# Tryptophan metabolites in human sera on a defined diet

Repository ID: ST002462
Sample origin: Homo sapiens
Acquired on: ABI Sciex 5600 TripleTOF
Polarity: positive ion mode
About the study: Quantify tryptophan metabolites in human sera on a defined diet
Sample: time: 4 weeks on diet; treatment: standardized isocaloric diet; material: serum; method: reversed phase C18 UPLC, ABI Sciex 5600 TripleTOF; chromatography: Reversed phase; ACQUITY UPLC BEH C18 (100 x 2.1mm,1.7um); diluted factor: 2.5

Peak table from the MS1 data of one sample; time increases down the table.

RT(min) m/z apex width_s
0.42 352.353 1.3e3 18
0.65 110.018 2.4e3 9
0.73 272.976 2.0e3 9
0.73 191.096 1.4e3 18
0.73 170.109 1.3e3 18
0.73 200.061 1.1e3 16
0.73 147.126 8.6e2 11
0.77 327.089 1.4e3 14
0.81 226.975 5.4e4 14
0.81 430.965 4.5e4 11
0.81 158.979 2.8e4 21
0.81 362.969 2.5e4 14
0.85 498.962 2.7e4 11
0.88 90.984 1.1e4 14
0.88 242.952 8.0e3 14
0.88 446.941 6.0e3 11
0.88 219.106 1.9e3 14
0.88 174.955 1.9e3 14
0.96 203.073 1.3e5 7
0.96 162.128 3.5e4 7
0.96 140.081 2.6e4 9
0.96 104.115 4.5e3 7
0.96 114.076 4.0e3 12
1.00 116.080 2.0e4 9
1.00 144.115 2.0e4 9
1.00 61.043 6.0e3 7
1.00 245.101 5.1e3 12
1.00 70.070 5.0e3 12
1.00 325.149 2.8e3 7
1.00 294.037 1.7e3 12
1.00 414.094 1.3e3 7
1.00 163.075 1.3e3 9
1.04 166.099 2.7e3 12
1.04 276.150 2.6e3 7
1.04 223.116 8.3e2 7
1.11 175.125 3.4e3 11
1.11 229.178 2.0e3 18
1.11 60.048 1.2e3 7
1.11 187.077 8.4e2 14
1.15 150.072 1.2e4 7
